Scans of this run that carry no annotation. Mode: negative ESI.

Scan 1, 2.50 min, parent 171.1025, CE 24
strong (>30%): 127.1118 171.1021
medium (5-30%): 57.0333 59.0124 89.0231 125.0962 127.0752 153.0908

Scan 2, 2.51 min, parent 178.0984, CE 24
strong (>30%): 59.0125 96.9683 178.0983
medium (5-30%): 78.9577 89.9245 90.9224 90.9323 91.9199 91.9300 92.9277 120.0556
weak (<5%): 130.9640

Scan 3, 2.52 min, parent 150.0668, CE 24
strong (>30%): 65.0132 65.9972 92.0242 118.8987 136.0159 150.0667
medium (5-30%): 60.9878 66.0336 67.0288 80.0493 91.0288 105.0446 105.0695 106.0399 107.0116 109.0395 133.0761

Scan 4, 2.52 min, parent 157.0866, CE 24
strong (>30%): 59.0125 115.9199 157.0868
medium (5-30%): 57.0332 78.9576 96.9685 99.9244 100.9325 113.0963 113.9253 116.9272 130.0399 136.8820 144.8622 148.8505 155.1069

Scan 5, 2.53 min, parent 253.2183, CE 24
strong (>30%): 253.2181
medium (5-30%): 52.6473 59.8212 63.2418 67.0511 80.7111 106.6737 106.7360 229.4930

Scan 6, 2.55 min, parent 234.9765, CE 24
strong (>30%): 59.0125
medium (5-30%): 191.9836
weak (<5%): 207.9518

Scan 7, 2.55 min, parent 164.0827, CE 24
strong (>30%): 59.0125 96.9684 105.0447 115.9194 118.9234 121.0279 164.0825
medium (5-30%): 76.0496 78.9579 83.0238 90.9224 91.9304 106.0401 117.9273 117.9457 119.0489 120.0558 121.0507 138.0553 149.0090

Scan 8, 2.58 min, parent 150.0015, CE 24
strong (>30%): 65.0133 65.9971 92.0242 118.8989 150.0013
medium (5-30%): 66.0085 67.0289 80.0493 91.0290 105.0446 105.0700 108.0451 109.0394 133.0764 136.0155 148.0512

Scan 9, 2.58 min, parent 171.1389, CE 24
strong (>30%): 171.1391
medium (5-30%): 58.0284 59.0123 62.0592 78.9574 89.0232 101.0511 114.8543 125.0969 127.1119 144.9991 153.0914

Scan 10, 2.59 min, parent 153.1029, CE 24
strong (>30%): 59.0124 65.9972 81.0445 95.0603 153.1025
medium (5-30%): 82.0397 83.0351 111.0200 118.8989

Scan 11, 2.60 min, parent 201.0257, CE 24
strong (>30%): 59.0125
medium (5-30%): 157.0350 199.1699 201.0254

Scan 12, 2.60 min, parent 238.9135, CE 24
strong (>30%): 59.0125
medium (5-30%): 60.0159 78.9578 116.9279 178.9605 194.9059 238.9124
weak (<5%): 195.9066 236.9747

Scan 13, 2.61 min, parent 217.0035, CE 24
strong (>30%): 59.0125 174.9920 217.0031
medium (5-30%): 96.9685

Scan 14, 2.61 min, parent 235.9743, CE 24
strong (>30%): 59.0125
medium (5-30%): 191.9834

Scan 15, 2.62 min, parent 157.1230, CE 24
strong (>30%): 115.9197 157.1228
medium (5-30%): 57.0333 59.0126 78.9576 96.9682 97.0647 99.9248 100.9324 113.0963 113.9250 116.9270 130.0402
weak (<5%): 86.0535 114.9321 114.9481

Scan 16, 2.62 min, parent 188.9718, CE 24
strong (>30%): 59.0125 159.0144 160.9760 161.0116
medium (5-30%): 118.9658 132.0558 143.0194 146.9604 160.0153 160.8928 187.0099 188.9716
weak (<5%): 60.9624

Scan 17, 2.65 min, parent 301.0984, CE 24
strong (>30%): 143.1068 259.0867 301.0976
medium (5-30%): 52.9207 59.0126 192.1607 208.9387 253.7501

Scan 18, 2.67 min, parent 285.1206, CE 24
strong (>30%): 283.2652
medium (5-30%): 59.0126 143.1073 202.9875 285.1206

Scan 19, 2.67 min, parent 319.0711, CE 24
strong (>30%): 59.0126 143.1071
medium (5-30%): 116.9275 179.1054 197.8941

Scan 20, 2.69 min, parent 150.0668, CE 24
strong (>30%): 65.0131 65.9972 92.0241 118.8987 150.0665
medium (5-30%): 56.0720 67.0287 80.0492 109.0393 133.0760 136.0160

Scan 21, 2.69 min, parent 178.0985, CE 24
strong (>30%): 59.0125 96.9686 178.0980
medium (5-30%): 78.9580 89.9244 90.9324 91.9198 92.9278 106.9272 120.0557 176.0825
weak (<5%): 106.0398

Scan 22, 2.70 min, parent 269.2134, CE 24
strong (>30%): 59.0124 269.2127
medium (5-30%): 60.0399 91.9405 187.0094

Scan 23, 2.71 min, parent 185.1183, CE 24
strong (>30%): 185.1182
medium (5-30%): 59.0124 63.9027 141.1282 159.0145

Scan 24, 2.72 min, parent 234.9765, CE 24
strong (>30%): 59.0125
medium (5-30%): 191.9835

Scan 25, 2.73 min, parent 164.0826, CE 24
strong (>30%): 59.0123 90.9223 91.9303 96.9684 115.9195 118.9233 164.0826
medium (5-30%): 78.9577 88.0721 105.0447 106.0399 111.0556 117.9275 121.0279 121.0502 124.0488 138.0555 142.9243 151.9518 161.8951

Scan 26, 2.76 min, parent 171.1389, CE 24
strong (>30%): 127.1120 171.1387
medium (5-30%): 59.0124 71.0489 78.9577 89.0233 93.8963 127.0756 130.0401 144.9990 169.0864

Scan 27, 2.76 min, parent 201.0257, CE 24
strong (>30%): 59.0125
medium (5-30%): 157.0351 199.1703 201.0254

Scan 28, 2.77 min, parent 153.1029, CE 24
strong (>30%): 59.0124 65.9972 67.0289 80.0490 81.0444 95.0602 118.8980 151.0869 153.1026
medium (5-30%): 57.0331 65.0133 106.0441 112.0389 143.9457 151.0514

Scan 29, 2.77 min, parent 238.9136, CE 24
strong (>30%): 59.0125
medium (5-30%): 78.9577 116.9276 178.9599 194.9056 238.9134
weak (<5%): 60.0159

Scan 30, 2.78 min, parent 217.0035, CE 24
strong (>30%): 59.0125 174.9920 217.0031
medium (5-30%): 96.9683

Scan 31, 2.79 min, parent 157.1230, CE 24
strong (>30%): 115.9196 157.1227
medium (5-30%): 59.0125 78.9576 99.9245 100.9325 113.0958 113.9260 116.9275
weak (<5%): 52.9412 69.8895 96.9687 97.9490 114.9330 115.0291 130.0406

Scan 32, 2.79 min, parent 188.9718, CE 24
strong (>30%): 59.0125 159.0143 160.9765
medium (5-30%): 105.0443 109.0325 125.9405 143.0188 146.9599 160.0155 161.0118 163.0878 187.0102 188.9705
weak (<5%): 50.0105 52.9561 78.9577

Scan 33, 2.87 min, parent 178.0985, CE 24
strong (>30%): 59.0125
medium (5-30%): 78.9577 89.9246 90.9324 91.9199 92.9276 96.9684 120.0557 178.0982
weak (<5%): 90.9224 91.9301

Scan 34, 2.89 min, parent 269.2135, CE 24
strong (>30%): 59.0126 269.2137
medium (5-30%): 67.9881 72.9910 78.8837 267.2337

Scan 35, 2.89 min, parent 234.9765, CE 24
strong (>30%): 59.0125
medium (5-30%): 191.9835
weak (<5%): 207.9524

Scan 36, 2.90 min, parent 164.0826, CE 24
strong (>30%): 90.9222 91.9302 96.9682 105.0446 106.0400 115.9195 118.9234 119.9619 120.0556 121.0282 133.9411 138.0553 149.0085 164.0824
medium (5-30%): 59.0126 68.9432 80.0495 91.9199 142.9247 151.9518 161.8949 161.9348

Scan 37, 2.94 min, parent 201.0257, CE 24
strong (>30%): 59.0125
medium (5-30%): 157.0351 199.1696 201.0253

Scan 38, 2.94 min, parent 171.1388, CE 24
strong (>30%): 127.1118 171.1383
medium (5-30%): 57.0330 59.0125 89.0232 117.0032 127.0755 144.9984 153.0915 169.0872 169.1236

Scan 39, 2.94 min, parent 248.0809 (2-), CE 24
strong (>30%): 248.0794
medium (5-30%): 55.6003 61.9051 65.8131 70.4467 116.5983 125.4829 148.7886 174.7899 184.5058 235.4988 363.3610

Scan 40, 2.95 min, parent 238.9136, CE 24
strong (>30%): 59.0126
medium (5-30%): 60.0160 61.9870 116.9273 142.9239 178.9595 194.9057 238.9127

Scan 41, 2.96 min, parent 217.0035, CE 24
strong (>30%): 59.0125 174.9921 217.0031
weak (<5%): 96.9685 215.0097

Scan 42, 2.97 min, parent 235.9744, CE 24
strong (>30%): 59.0125
medium (5-30%): 191.9835

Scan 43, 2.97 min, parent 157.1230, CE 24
strong (>30%): 115.9197 157.1227
medium (5-30%): 57.0332 59.0125 100.9323 113.0960 113.9252 116.9274
weak (<5%): 58.0284 68.0838 83.0490 96.9678 97.0643 99.9245 111.0803 111.8685 113.0709 114.9326 130.0403

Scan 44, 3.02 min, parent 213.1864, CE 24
strong (>30%): 78.9577 213.1860
medium (5-30%): 54.0851 59.0125 161.8726 168.9203 168.9893 180.8594 182.8581 211.1701

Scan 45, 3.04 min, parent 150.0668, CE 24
strong (>30%): 65.0131 65.9973 92.0244 118.8988 136.0159 150.0662
medium (5-30%): 62.0406 66.0001 80.0491 91.0289 108.0191 109.0394 133.0765

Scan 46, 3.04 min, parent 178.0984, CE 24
strong (>30%): 59.0125
medium (5-30%): 71.0126 78.9577 89.9243 90.9226 90.9324 91.9197 92.9277 96.9686 120.0554 178.0983

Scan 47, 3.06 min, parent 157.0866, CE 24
strong (>30%): 59.0125 100.9324 115.9197 157.0866
medium (5-30%): 67.9090 78.9579 96.9686 99.9245 113.0962 113.9251 116.9273 129.9180 130.0404

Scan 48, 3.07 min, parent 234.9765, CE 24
strong (>30%): 59.0125
medium (5-30%): 191.9834
weak (<5%): 207.9531

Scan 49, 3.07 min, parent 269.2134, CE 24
strong (>30%): 59.0126 267.2341 269.2135
medium (5-30%): 63.9847 187.0094 249.1170

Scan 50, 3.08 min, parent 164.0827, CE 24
strong (>30%): 59.0124 90.9224 96.9685 118.9233 121.0281 138.0553
medium (5-30%): 78.9577 91.9298 105.0445 115.9199 117.9462 120.0555 126.1322 142.9242 164.0828

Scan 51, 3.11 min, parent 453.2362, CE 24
strong (>30%): 50.0118 53.0620 56.9446 101.0230 333.0385 453.2360

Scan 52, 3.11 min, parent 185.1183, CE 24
strong (>30%): 159.0144 185.1182
medium (5-30%): 54.9285 59.0124 67.9961 74.0996 103.9423 113.0785 130.1242 141.1276

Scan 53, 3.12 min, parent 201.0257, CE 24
strong (>30%): 59.0125
medium (5-30%): 157.0349 199.1700 201.0252

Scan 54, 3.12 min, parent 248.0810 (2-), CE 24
strong (>30%): 248.0804
medium (5-30%): 78.3516 85.1915 92.0727 93.4652 94.7149 98.0381 138.8161 233.7841 299.3808 315.1162 434.0533

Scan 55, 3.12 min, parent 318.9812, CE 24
strong (>30%): 118.9915 168.9887 318.9804
medium (5-30%): 59.0125 92.0341 113.8595 177.2308 219.1140 291.0604

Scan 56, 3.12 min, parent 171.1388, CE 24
strong (>30%): 127.1118 171.1387
medium (5-30%): 58.0599 63.9289 78.9578 89.0231 91.1251 144.0558 144.9987 154.9475 168.9886

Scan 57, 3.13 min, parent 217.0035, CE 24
strong (>30%): 59.0125 174.9920 217.0031

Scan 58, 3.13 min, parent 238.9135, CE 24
strong (>30%): 59.0125
medium (5-30%): 60.0159 116.9274 142.9245 178.9597 194.9057 238.9133
weak (<5%): 78.9579 92.0742 236.9697

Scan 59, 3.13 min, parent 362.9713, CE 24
strong (>30%): 168.9888 318.9814
medium (5-30%): 65.8947 66.0502 70.0012 118.9915 134.0733 145.9313 155.1720 156.0593 168.8470 169.0993 194.0233 325.7053

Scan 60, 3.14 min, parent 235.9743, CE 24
strong (>30%): 59.0125
medium (5-30%): 191.9834

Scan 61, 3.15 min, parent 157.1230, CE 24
strong (>30%): 115.9196 157.1227
medium (5-30%): 59.0125 100.9323 113.0963 113.9250 116.9274 130.0402
weak (<5%): 57.9742 62.9641 69.9345 85.0647 98.9378 99.9245 110.0972 139.0757 155.1068

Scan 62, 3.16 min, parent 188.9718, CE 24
strong (>30%): 59.0125 159.0142 160.9762 161.0115
medium (5-30%): 78.9578 92.0733 95.9457 105.0447 110.1229 120.1561 132.0556 142.9087 143.0194 146.9604 159.8938 160.0154 163.0863 187.0099 188.9716

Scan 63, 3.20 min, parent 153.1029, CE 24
strong (>30%): 59.0126 65.9971 66.0333 76.0576 80.0496 81.0444 91.0154 95.0603 105.1200 107.8655 153.1028

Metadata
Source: Homo sapiens
Instrument: Thermo Q Exactive Orbitrap
Preparation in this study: Cells extracted with cold methanol (2e6 cells/mL), 30 min at -20C, clarified by centrifugation. Reversed-phase UPLC HSS T3, Q Exactive Orbitrap, top10 DDA, positive and negative modes; LipidSearch.
Study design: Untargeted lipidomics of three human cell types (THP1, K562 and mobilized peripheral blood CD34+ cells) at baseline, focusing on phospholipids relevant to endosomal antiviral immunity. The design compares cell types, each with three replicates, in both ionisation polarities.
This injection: strain: THP1; material: cultured cells; genotype: IFITM3 overexpression; chromatography: Reversed phase; ACQUITY UPLC HSS T3 (150 x 2.1mm,1.8um)
Dataset: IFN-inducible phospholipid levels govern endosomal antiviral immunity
